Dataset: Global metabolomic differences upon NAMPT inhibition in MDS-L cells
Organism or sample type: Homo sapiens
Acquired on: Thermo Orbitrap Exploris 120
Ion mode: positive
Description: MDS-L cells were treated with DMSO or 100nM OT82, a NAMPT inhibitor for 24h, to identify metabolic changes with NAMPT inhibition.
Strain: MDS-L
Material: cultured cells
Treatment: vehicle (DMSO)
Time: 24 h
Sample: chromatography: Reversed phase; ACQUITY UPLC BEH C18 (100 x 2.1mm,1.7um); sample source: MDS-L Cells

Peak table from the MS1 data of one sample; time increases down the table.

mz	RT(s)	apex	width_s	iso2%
774.541	227	4.4e4	2	-
848.539	227	4.2e4	2	-
437.194	227	4.0e4	2	-
790.537	227	3.9e4	2	-
132.102	227	3.7e4	2	-
694.832	227	3.5e4	2	-
964.785	227	3.4e4	1	-
598.848	227	3.1e4	2	-
279.159	227	3.0e4	1	-
101.071	227	3.0e5	2	-
725.557	227	2.8e5	2	-
754.536	227	2.5e5	2	-
481.873	227	2.2e5	2	-
69.045	227	2.0e5	3	-
804.845	227	1.9e5	1	-
780.552	227	1.9e5	4	-
317.903	227	1.8e5	2	-
88.112	227	1.5e5	3	-
242.925	227	1.5e5	4	-
940.820	227	1.4e5	1	-
676.865	227	1.2e5	2	-
136.062	227	1.2e5	3	-
88.076	227	1.1e5	3	-
768.554	227	1.0e5	2	-
948.814	227	8.2e4	1	-
832.584	227	8.1e4	1	-
822.523	227	7.6e4	2	-
752.559	227	7.6e4	2	-
744.554	227	7.5e4	1	-
378.900	227	7.4e4	2	-
825.839	227	7.4e4	1	-
833.824	227	6.7e4	1	-
768.590	227	6.3e4	1	-
809.589	227	6.1e4	1	-
927.820	227	5.7e4	1	-
839.340	227	5.3e4	2	-
127.039	227	5.2e4	1	-
830.568	227	4.6e4	2	-
762.819	227	4.1e4	2	-
765.837	227	3.8e4	2	-
771.353	227	3.8e4	1	-
740.521	227	3.7e4	2	-
310.913	227	3.7e4	2	-
922.807	227	3.0e4	1	-
330.204	227	3.7e5	1	-
413.885	227	3.7e5	2	-
165.113	227	3.5e5	2	-
194.118	227	3.4e5	1	-
345.898	227	2.7e5	2	-
172.094	227	2.6e5	1	-
206.140	227	2.6e5	1	-
123.964	227	2.5e5	5	-
289.177	227	2.5e5	1	-
248.164	227	2.2e5	2	-
277.910	227	1.9e5	1	-
103.956	227	1.9e5	3	-
249.915	227	1.7e5	1	-
288.193	227	1.7e5	1	-
158.154	227	1.6e5	3	-
429.240	227	1.5e5	4	-
143.154	227	1.1e5	2	-
125.071	227	8.3e4	4	-
353.299	227	5.5e4	1	-
785.588	227	5.0e4	1	-
369.352	227	4.8e4	1	-
735.574	227	4.0e4	2	-
704.523	227	3.8e4	1	-
304.894	227	4.6e5	1	-
121.966	227	4.2e5	4	-
353.220	227	2.7e5	1	-
312.193	227	2.5e5	1	-
105.954	227	1.0e5	3	-
94.546	228	4.5e5	4	-
315.929	228	4.4e5	2	-
118.086	228	3.7e5	3	-
354.932	228	3.6e5	4	-
285.645	228	3.2e5	1	-
190.490	228	2.9e5	2	-
209.946	228	1.5e5	2	-
142.984	228	4.4e5	1	-
169.984	228	4.2e5	2	-
106.520	228	4.2e5	1	-
176.492	228	4.1e5	1	-
290.887	228	4.0e5	1	-
409.826	228	4.0e5	1	-
114.558	228	3.9e5	2	-
93.503	228	3.8e5	1	-
333.914	228	3.8e5	1	-
306.917	228	3.8e5	1	-
133.030	228	3.5e5	1	-
100.957	228	3.5e5	1	-
309.895	228	3.4e5	1	-
157.994	228	3.3e5	2	-
119.957	228	3.2e5	1	-
142.959	228	3.1e5	8	-
295.882	228	3.0e5	1	-
83.038	228	3.0e5	2	-
203.022	228	2.9e5	2	-
116.962	228	2.9e5	1	-
118.028	228	2.9e5	2	-
114.526	228	2.8e5	2	-
213.010	228	2.8e5	1	-
124.964	228	2.6e5	1	-
131.021	228	2.6e5	1	-
131.035	228	2.6e5	1	-
421.278	228	2.5e5	1	-
162.967	228	2.4e5	1	-
273.917	228	2.3e5	1	-
116.972	228	2.3e5	1	-
70.991	228	2.3e5	1	-
147.952	228	2.1e5	1	-
215.946	228	1.9e5	1	-
784.585	228	1.8e5	3	-
187.994	228	1.8e5	1	-
403.743	228	1.6e5	2	-
128.019	228	1.6e5	2	-
230.248	228	1.2e5	2	-
160.984	228	4.9e5	2	-
134.530	228	4.8e5	2	-
163.984	228	4.5e5	4	-
407.756	228	3.8e5	1	-
327.919	228	3.7e5	2	-
88.004	228	3.7e5	2	-
158.972	228	3.6e5	2	-
152.047	228	3.6e5	2	-
82.022	228	3.5e5	2	-
275.912	228	3.3e5	1	-
326.920	228	2.9e5	1	-
302.921	228	2.9e5	1	-
366.798	228	2.9e5	1	-
177.981	228	2.9e5	2	-
135.970	228	2.8e5	2	-
265.132	228	2.6e5	1	-
304.917	228	2.4e5	1	-
326.937	228	2.4e5	2	-
157.974	228	2.3e5	1	-
120.030	228	2.2e5	1	-
312.943	228	2.2e5	2	-
134.041	228	2.0e5	2	-
125.536	228	1.9e5	1	-
155.975	228	1.9e5	2	-
107.518	228	1.8e5	2	-
83.039	228	1.6e5	1	-
249.957	228	1.6e5	2	-
746.571	228	1.5e5	3	-
169.046	228	1.4e5	1	-
104.030	228	3.7e5	3	-
132.032	228	3.6e5	2	-
79.018	228	3.3e5	2	-
129.524	228	3.3e5	1	-
394.242	228	3.2e5	3	-
154.486	228	3.1e5	3	-
432.764	228	2.9e5	2	-
129.979	228	2.8e5	1	-
371.264	228	2.6e5	2	-
130.035	228	2.5e5	2	-
129.536	228	2.2e5	1	-
782.570	228	2.2e5	4	-
210.013	228	1.9e5	2	-
730.538	228	1.6e5	2	-
419.756	228	1.5e5	2	-
747.574	228	1.3e5	2	-
104.542	229	3.6e5	1	-
118.017	229	3.3e5	4	-
271.894	229	3.2e5	2	-
313.929	229	3.1e5	4	-
760.585	229	3.0e5	2	-
123.049	229	2.8e5	1	-
418.748	229	2.3e5	3	-
410.751	229	2.2e5	1	-
221.994	229	2.1e5	4	-
139.018	229	2.0e5	2	-
808.586	229	1.9e5	2	-
361.222	229	1.6e5	2	-
119.514	229	4.8e5	4	-
127.972	229	4.3e5	4	-
150.988	229	3.3e5	5	-
114.518	229	2.8e5	2	-
224.989	229	4.0e5	8	-
196.994	229	4.0e5	4	-
117.024	229	3.9e5	4	-
114.022	229	3.0e5	5	-
115.527	229	2.0e5	5	-
161.494	230	3.3e5	4	-
166.004	230	2.9e5	5	-
810.601	230	2.8e5	4	-
140.951	230	2.7e5	3	-
224.992	230	2.5e5	8	-
117.026	230	2.4e5	8	-
96.011	230	4.1e5	3	-
352.291	230	2.2e5	3	-
124.978	230	1.6e5	2	-
96.515	230	3.9e5	6	-
183.021	230	2.6e5	19	-
139.041	231	2.2e5	4	-
155.987	231	1.9e5	4	-
150.014	231	3.5e5	12	-
132.004	231	3.2e5	7	-
191.001	232	1.7e5	1	-
145.986	232	2.0e5	3	-
121.966	233	2.3e5	3	-
203.081	233	2.2e5	2	-
82.022	233	1.7e5	3	-
208.021	233	1.2e5	1	-
93.004	234	3.4e5	6	-
201.976	234	1.6e5	3	-
113.528	234	1.5e5	4	-
94.003	234	1.6e5	8	-
221.994	234	1.5e5	2	-
102.010	234	2.8e5	5	-
199.029	234	1.6e5	9	-
284.911	234	3.6e5	6	-
101.012	234	2.1e5	4	-
114.517	234	2.0e5	10	-
721.432	234	1.5e5	2	-
286.906	234	1.3e5	4	-
266.938	235	1.3e5	4	-
779.521	235	1.9e5	3	-
254.915	236	1.6e5	7	-
189.980	236	1.2e5	7	-
387.814	236	1.1e5	8	-
193.504	236	1.1e5	2	-
91.009	237	1.8e5	6	-
242.884	237	1.6e5	5	-
101.012	237	1.5e5	2	-
104.030	237	1.4e5	6	-
714.727	237	1.8e5	7	-
196.997	237	1.1e5	2	-
845.226	237	1.7e5	2	-
659.903	237	1.7e5	2	-
138.495	237	1.6e5	11	-
857.374	237	1.4e5	4	-
280.915	238	3.9e5	7	-
283.910	238	3.8e5	7	-
175.492	238	1.9e5	9	-
127.979	238	1.7e5	9	-
239.889	238	1.4e5	6	-
118.017	238	1.1e5	3	-
174.953	238	4.6e5	8	-
119.029	238	3.7e5	3	-
779.611	238	1.9e5	3	-
163.984	238	1.7e5	2	-
910.166	238	1.6e5	2	-
174.957	238	1.3e5	8	-
170.961	238	1.3e5	4	-
98.016	238	2.2e5	2	-
116.962	238	1.4e5	7	-
196.997	238	1.3e5	6	-
456.168	238	1.2e5	14	-
193.930	239	3.3e5	36	-
199.975	239	1.5e5	6	-
145.035	239	3.8e5	25	-
155.987	239	2.2e5	8	-
120.026	239	1.2e5	5	-
249.939	239	2.4e5	8	-
141.995	239	2.3e5	18	-
183.982	239	2.0e5	7	-
69.994	239	1.9e5	3	-
160.006	239	1.8e5	6	-
213.983	239	1.5e5	7	-
313.929	239	1.1e5	9	-
197.992	239	1.0e5	1	-
158.972	239	1.0e5	3	-
94.547	239	9.1e4	6	-
97.969	240	1.8e5	7	-
139.041	240	1.8e5	11	-
174.128	240	1.4e5	3	-
169.006	240	1.2e5	12	-
149.940	240	1.2e5	1	-
234.957	240	4.8e5	23	-
107.020	240	4.4e5	10	-
318.887	240	2.0e5	9	-
140.981	240	1.2e5	6	-
181.996	240	2.8e5	3	-
78.999	240	1.7e5	5	-
113.528	240	1.5e5	2	-
118.029	240	1.5e5	5	-
193.504	240	1.3e5	3	-
124.039	240	8.0e4	2	-
285.894	240	2.2e5	8	-
163.984	240	2.1e5	2	-
191.001	240	1.9e5	7	-
145.985	240	1.8e5	10	-
110.009	240	1.7e5	3	-
126.987	240	1.6e5	5	-
359.819	240	1.3e5	8	-
120.526	240	1.1e5	12	-
82.022	240	1.0e5	8	-
286.892	240	1.0e5	5	-
169.002	240	9.8e4	9	-
167.986	240	7.8e4	3	-
131.035	241	2.5e5	2	-
117.530	241	2.5e5	16	-
125.536	241	1.9e5	3	-
111.530	241	1.4e5	15	-
326.920	241	1.3e5	8	-
172.991	241	1.1e5	5	-
100.932	241	1.0e5	8	-
124.978	241	9.2e4	5	-
147.984	241	7.9e4	9	-
113.029	241	1.9e5	6	-
160.972	241	1.3e5	5	-
163.491	241	9.5e4	3	-
779.336	241	8.0e4	3	-
161.494	241	1.8e5	6	-
133.975	241	1.7e5	3	-
213.946	241	2.2e5	5	-
86.006	241	1.1e5	8	-
302.916	241	8.5e4	8	-
149.940	241	8.3e4	5	-
77.500	241	7.1e4	3	-
138.480	242	4.6e5	12	-
305.900	242	3.7e5	13	-
142.962	242	3.6e5	14	-
247.943	242	1.7e5	14	-
83.038	242	1.4e5	5	-
103.956	242	1.0e5	8	-
177.981	242	8.2e4	3	-
155.967	242	7.6e4	12	-
121.966	242	2.2e5	10	-
122.964	242	1.4e5	6	-
78.500	242	1.2e5	1	-
132.975	242	1.2e5	14	-
300.921	242	1.1e5	9	-
341.924	242	8.5e4	2	-
318.792	242	8.1e4	2	-
84.081	242	7.4e4	6	-
226.012	242	6.9e4	3	-
181.996	242	2.4e5	9	-
131.035	242	1.6e5	4	-
113.029	242	1.2e5	2	-
158.972	242	1.1e5	4	-
277.860	242	8.5e4	3	-
290.913	242	8.0e4	8	-
199.975	242	7.6e4	5	-
857.370	242	6.7e4	1	-
197.001	243	1.0e5	15	-
249.593	243	9.0e4	4	-
130.050	243	8.9e4	6	-
120.089	243	6.6e4	2	-
709.792	243	8.2e4	2	-
318.908	243	7.1e4	4	-
140.041	243	6.2e4	2	-
200.996	243	3.4e5	17	-
117.028	243	1.7e5	5	-
87.510	243	1.1e5	4	-
87.506	243	8.1e4	2	-
246.862	243	7.3e4	6	-
157.974	243	2.5e5	18	-
123.964	243	1.6e5	8	-
160.970	243	1.0e5	10	-
109.516	243	8.7e4	4	-
113.519	243	8.5e4	5	-
214.004	243	8.5e4	10	-
170.961	243	7.6e4	6	-
233.470	243	7.2e4	1	-
271.227	243	6.6e4	1	-
102.509	243	6.5e4	1	-
621.444	243	6.1e4	2	-
172.006	244	4.8e5	19	-
98.016	244	2.5e5	11	-
129.979	244	2.1e5	12	-
72.937	244	1.7e5	7	-
113.029	244	1.5e5	2	-
261.491	244	1.4e5	15	-
77.001	244	1.4e5	8	-
188.457	244	1.2e5	4	-
201.976	244	6.6e4	4	-
130.979	244	6.2e4	2	-
138.980	244	1.4e5	6	-
710.078	244	1.4e5	4	-
221.994	244	1.4e5	9	-
369.352	244	8.6e4	5	-
92.522	244	7.8e4	4	-
160.965	244	7.3e4	9	-
659.825	244	1.4e5	2	-
104.542	244	1.0e5	3	-
170.488	244	1.0e5	6	-
193.999	244	9.5e4	6	-
102.553	244	7.2e4	4	-
115.527	244	6.8e4	3	-
150.988	244	6.5e4	3	-
149.988	244	4.8e5	4	-
108.015	244	1.2e5	11	-
119.517	244	7.9e4	2	-
110.007	244	7.3e4	5	-
200.990	244	6.7e4	6	-
235.960	245	1.2e5	8	-
161.969	245	9.5e4	2	-
101.096	245	6.8e4	4	-
122.019	245	6.7e4	8	-
621.569	245	8.9e4	4	-
77.500	245	5.4e4	2	-
227.944	245	5.0e4	3	-
117.982	245	1.2e5	1	-
101.020	245	7.6e4	2	-
201.984	245	7.1e4	13	-
254.915	245	5.8e4	2	-
107.518	245	2.6e5	14	-
113.029	245	1.6e5	2	-
